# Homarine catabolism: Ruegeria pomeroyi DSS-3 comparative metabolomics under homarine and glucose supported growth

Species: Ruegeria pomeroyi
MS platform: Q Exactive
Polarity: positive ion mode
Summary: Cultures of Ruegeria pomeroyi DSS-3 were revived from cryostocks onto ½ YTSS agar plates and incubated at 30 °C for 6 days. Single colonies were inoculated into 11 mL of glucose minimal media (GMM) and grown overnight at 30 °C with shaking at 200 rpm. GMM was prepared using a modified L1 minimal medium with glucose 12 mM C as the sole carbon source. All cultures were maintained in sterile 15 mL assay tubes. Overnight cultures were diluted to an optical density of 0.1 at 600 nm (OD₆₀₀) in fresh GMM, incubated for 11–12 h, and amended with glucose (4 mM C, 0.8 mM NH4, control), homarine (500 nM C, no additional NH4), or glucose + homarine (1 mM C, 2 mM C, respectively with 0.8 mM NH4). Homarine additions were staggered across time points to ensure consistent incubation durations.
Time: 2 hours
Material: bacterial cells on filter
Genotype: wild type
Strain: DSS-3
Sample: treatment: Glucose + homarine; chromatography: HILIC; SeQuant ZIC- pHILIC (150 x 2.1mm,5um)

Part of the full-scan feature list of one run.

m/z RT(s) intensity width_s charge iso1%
203.1028 678 4.8e4 10 - -
207.9985 678 4.8e4 8 - -
408.0500 678 4.2e4 7 - -
85.0515 678 4.0e4 23 - -
855.1330 678 3.8e4 7 - -
268.0605 678 3.6e4 5 - -
186.0166 679 5.1e4 8 - -
499.1092 679 5.1e4 6 - -
270.1483 679 4.2e4 13 - -
95.0861 679 2.7e4 9 - -
138.0884 679 1.8e5 44 - -
94.0657 679 9.8e4 60 - -
233.0589 679 4.6e4 7 - -
138.0915 680 9.7e4 140 - -
152.0474 680 6.9e4 40 - -
480.1138 680 6.2e4 7 - -
139.1231 680 4.8e4 19 - -
242.0788 681 1.6e5 9 - -
637.1564 681 4.6e4 10 - -
615.1750 682 5.6e4 7 - -
371.0033 683 1.3e5 16 - -
177.0329 684 1.1e5 10 - -
235.9131 684 8.6e4 5 - -
179.0484 684 8.5e4 7 - -
352.0560 685 1.7e5 25 - -
386.0685 685 7.9e4 18 - -
255.0952 686 8.0e4 10 - -
147.0919 687 9.2e4 13 - -
516.0583 688 1.6e5 8 - -
175.0713 688 1.5e5 17 - -
345.0840 688 1.1e5 13 - -
177.0620 689 1.9e5 8 - -
323.1021 690 9.8e4 16 - -
91.0297 690 8.2e4 42 - -
61.0485 690 7.4e4 12 - -
95.0246 692 1.5e5 252 - -
333.0606 692 1.4e5 20 - -
85.0421 693 1.8e5 16 - -
82.0658 693 1.8e5 12 - -
107.0608 693 1.6e5 13 - -
